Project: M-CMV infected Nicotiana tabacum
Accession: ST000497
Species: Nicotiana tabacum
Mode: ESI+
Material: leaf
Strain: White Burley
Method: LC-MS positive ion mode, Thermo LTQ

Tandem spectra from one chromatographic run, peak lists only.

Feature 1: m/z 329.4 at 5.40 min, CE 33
Product m/z	Intensity
311.3	9999
312.4	1456

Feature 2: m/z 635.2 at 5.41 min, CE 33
Product m/z	Intensity
329.2	9999

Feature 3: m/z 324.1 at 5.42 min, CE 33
Product m/z	Intensity
99.9	2031
113.2	1003
136.0	454
149.1	507
156.3	409
175.2	496
182.4	624
185.2	928
197.0	556
211.2	934
219.3	901
225.0	814
227.2	476
231.4	420
233.2	411
237.4	643
239.3	546
244.2	545
248.1	1077
249.3	565
258.3	611
261.3	884
276.3	418
277.3	962
281.5	656
287.6	2783
288.3	1703
289.4	841
291.2	1474
292.2	500
293.4	1005
295.2	604
305.4	8027
306.5	9999
308.9	661
310.0	1013

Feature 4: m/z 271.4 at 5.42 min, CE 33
Product m/z	Intensity
80.9	573
95.0	1255
105.1	583
107.1	631
108.9	1481
119.0	1874
120.9	1525
123.0	1198
133.0	1792
135.1	1305
137.1	778
145.1	939
147.1	3879
148.0	366
149.0	2080
159.1	2221
161.0	3264
162.1	357
163.0	2425
173.2	3003
174.3	414
175.2	2292
176.2	428
177.2	1647
187.0	3869
188.1	561
189.1	2408
191.2	1025
201.2	4848
202.1	574
203.3	412
215.2	9999
216.2	1830
229.2	3859
230.3	543
243.2	1009

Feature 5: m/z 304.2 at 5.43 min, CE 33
Product m/z	Intensity
111.1	213
199.1	2529
271.3	406
286.3	2766
287.0	9999

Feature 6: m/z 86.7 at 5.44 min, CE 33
Product m/z	Intensity
69.0	17
86.9	9999

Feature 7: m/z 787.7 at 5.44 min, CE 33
Product m/z	Intensity
227.1	221
248.3	325
447.6	434
452.0	515
469.3	213
529.7	385
533.6	278
534.8	238
535.8	651
578.9	223
579.9	231
603.5	201
605.8	242
644.6	225
651.2	204
698.7	557
699.8	285
701.6	288
710.6	500
718.5	270
726.8	205
755.9	342
757.0	330
763.5	296
769.1	1516
769.8	9999
770.9	937
774.4	244

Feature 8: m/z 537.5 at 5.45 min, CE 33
Product m/z	Intensity
185.0	2585
203.0	8754
241.2	346
259.2	9999
260.1	925
281.1	5634
282.2	1363
283.2	355
287.2	400
294.2	293
298.8	2212
300.1	740
300.9	309
307.3	285
320.8	308
358.4	790
375.4	9335
376.4	2091
377.3	609
388.0	478
411.4	283
416.3	314
429.6	1257
461.9	690
463.7	276
469.6	468
481.5	814
482.6	332
501.4	545
503.1	2688
504.1	462
505.7	273
518.4	953
519.1	8188
520.1	2832
521.2	1349

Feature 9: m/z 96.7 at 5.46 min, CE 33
Product m/z	Intensity
95.9	9999
97.0	1733

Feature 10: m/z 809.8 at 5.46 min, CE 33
Product m/z	Intensity
626.7	887
627.8	310
750.7	9999
751.7	2881

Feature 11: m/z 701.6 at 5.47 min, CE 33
Product m/z	Intensity
333.4	255
347.3	240
365.3	466
421.5	365
429.4	217
539.5	8114
540.5	2092
682.9	1241
683.5	9999
684.5	1644

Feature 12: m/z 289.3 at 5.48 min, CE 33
Product m/z	Intensity
94.9	291
109.1	238
111.1	219
119.0	226
123.0	360
133.1	489
135.2	550
147.2	312
149.1	311
161.1	495
163.1	286
165.2	288
173.1	216
175.2	299
177.3	291
179.1	354
187.2	275
189.3	233
191.2	218
201.3	478
203.3	294
205.2	373
215.2	831
229.3	340
231.3	2284
233.3	456
245.2	999
261.4	200
271.3	9999

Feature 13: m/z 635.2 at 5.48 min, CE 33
Product m/z	Intensity
329.3	9999

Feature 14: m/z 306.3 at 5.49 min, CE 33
Product m/z	Intensity
119.1	237
123.1	309
132.9	238
147.0	271
159.1	212
165.2	210
179.2	595
205.2	723
215.2	1490
229.2	235
231.2	710
233.2	2041
261.2	239
271.3	5488
288.1	1119
289.2	9999

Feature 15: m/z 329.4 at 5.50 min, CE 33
Product m/z	Intensity
187.5	342
219.4	205
226.5	656
237.2	211
250.7	282
251.6	369
253.4	269
256.4	784
260.0	281
269.3	610
282.5	3696
283.5	1965
287.1	384
297.3	735
298.4	304
310.5	4812
311.4	9999
312.5	3857

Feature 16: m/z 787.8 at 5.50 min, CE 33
Product m/z	Intensity
325.4	206
447.6	341
511.7	258
564.0	229
578.8	234
603.8	329
623.4	297
711.7	336
733.3	226
769.7	9999
770.7	1434

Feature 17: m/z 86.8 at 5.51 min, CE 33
Product m/z	Intensity
85.9	709
86.9	9999

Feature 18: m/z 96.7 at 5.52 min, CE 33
Product m/z	Intensity
95.9	9999
97.0	2220

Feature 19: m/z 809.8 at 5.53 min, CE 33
Product m/z	Intensity
626.8	950
627.8	342
750.8	9999
751.8	3176

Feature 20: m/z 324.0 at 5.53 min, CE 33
Product m/z	Intensity
99.9	2434
113.1	384
165.2	582
187.0	1460
191.1	444
219.3	505
220.2	444
221.3	896
222.3	738
243.4	417
244.6	1533
255.1	475
258.3	545
261.3	696
262.5	749
263.2	413
265.2	413
267.2	616
277.3	3313
279.3	624
280.4	1327
281.3	591
286.7	1317
287.3	2181
288.3	1717
291.1	7685
292.3	2488
294.2	382
295.2	558
304.7	2065
305.4	7070
306.4	9999
307.4	1404
308.7	3669
309.8	733
310.4	726

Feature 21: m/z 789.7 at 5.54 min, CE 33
Product m/z	Intensity
603.6	4565
604.9	2047
665.9	242
711.0	544
711.8	285
769.7	9999
770.8	3415
771.8	527

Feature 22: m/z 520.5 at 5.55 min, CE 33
Product m/z	Intensity
184.1	3098
502.5	9999
503.6	2069

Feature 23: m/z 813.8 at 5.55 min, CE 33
Product m/z	Intensity
627.7	363
628.6	485
629.7	240
751.9	2344
752.7	9999
753.7	2734
754.7	513
795.8	734

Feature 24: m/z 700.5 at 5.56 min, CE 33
Product m/z	Intensity
225.3	448
295.3	491
301.7	364
331.4	756
333.4	4253
340.6	352
357.3	5815
358.4	892
367.5	572
369.8	966
370.6	1081
375.3	1112
393.4	480
415.4	370
419.3	332
421.2	453
429.4	9999
430.4	1500
439.6	427
463.5	461
501.2	363
502.7	388
506.1	409
519.4	342
602.6	402
641.6	680
643.5	859
653.7	330
660.4	557
667.6	3364
668.7	910
669.5	1099
680.8	695
681.6	2228
682.8	1717
683.6	5317

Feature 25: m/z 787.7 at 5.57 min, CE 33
Product m/z	Intensity
519.4	219
699.6	237
710.5	590
742.5	343
757.0	202
769.0	536
769.7	9999
770.8	648

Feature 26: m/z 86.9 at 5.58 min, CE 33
Product m/z	Intensity
86.1	1109
86.9	9999

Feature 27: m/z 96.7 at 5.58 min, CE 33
Product m/z	Intensity
95.8	9999
96.9	1961

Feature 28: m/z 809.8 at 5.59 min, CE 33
Product m/z	Intensity
626.7	792
627.9	361
750.7	9999
751.7	3008

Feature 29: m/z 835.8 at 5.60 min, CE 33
Product m/z	Intensity
652.7	1132
653.9	470
747.8	408
776.7	9999
777.7	3222

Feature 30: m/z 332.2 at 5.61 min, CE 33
Product m/z	Intensity
121.2	677
167.2	489
174.8	648
185.1	429
187.2	536
188.3	542
189.1	1396
203.1	1761
207.2	514
214.0	578
217.3	493
231.2	1177
233.4	697
240.8	558
243.2	668
245.4	508
253.2	668
255.0	633
257.1	428
263.4	984
269.1	1618
273.2	448
277.0	608
281.3	1160
283.5	575
287.1	1035
290.3	1043
291.2	685
296.6	410
300.3	1655
301.4	934
303.3	1521
304.4	580
313.3	9999
314.4	5478
315.2	7987

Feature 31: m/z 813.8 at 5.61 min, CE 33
Product m/z	Intensity
455.5	279
609.2	444
627.5	296
628.8	881
629.8	542
708.2	208
715.6	217
725.9	564
726.6	346
727.7	949
736.6	539
745.5	512
752.0	2057
752.8	7680
753.8	9999
754.8	4895
755.8	253
794.7	1399
795.7	5136

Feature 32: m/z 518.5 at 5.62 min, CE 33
Product m/z	Intensity
459.5	9999
460.4	1813

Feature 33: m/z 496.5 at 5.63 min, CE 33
Product m/z	Intensity
184.1	3518
478.4	9999
479.5	1256

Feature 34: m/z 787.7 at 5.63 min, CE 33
Product m/z	Intensity
311.2	229
368.5	262
509.5	241
568.6	372
578.8	396
584.8	445
599.6	322
604.9	293
615.7	342
661.9	218
667.2	222
676.6	240
687.3	287
697.5	375
698.6	402
710.7	689
712.1	266
737.5	529
769.7	9999
770.8	455

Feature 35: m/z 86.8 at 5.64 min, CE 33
Product m/z	Intensity
86.1	899
87.0	9999

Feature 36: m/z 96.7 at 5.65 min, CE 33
Product m/z	Intensity
95.8	9999
96.9	1863

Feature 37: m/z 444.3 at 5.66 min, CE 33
Product m/z	Intensity
184.1	720
193.0	682
206.3	1673
226.9	846
230.3	665
234.2	701
252.5	779
257.3	1412
261.3	9999
262.3	2741
285.5	906
289.2	1350
295.2	1017
297.1	1539
305.6	726
307.3	1992
317.2	1749
327.3	1352
338.1	857
372.9	779
375.0	2661
377.1	2489
383.3	689
384.5	1738
385.4	5512
386.3	702
387.2	1111
397.4	1595
399.7	1009
411.6	2494
412.8	1137
416.7	691
425.6	1838
427.5	5629
429.3	1078
430.5	1555

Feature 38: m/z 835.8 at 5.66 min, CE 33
Product m/z	Intensity
652.8	1094
653.9	465
776.7	9999
777.7	3025

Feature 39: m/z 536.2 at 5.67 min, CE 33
Product m/z	Intensity
281.1	9999
297.2	300
298.8	3811
341.2	216
415.3	394
503.1	7865
518.4	1272
519.0	9896

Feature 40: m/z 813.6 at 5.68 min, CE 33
Product m/z	Intensity
629.0	392
632.6	207
724.4	206
736.6	1144
751.7	520
752.7	1155
753.8	408
794.8	2315
795.8	9999
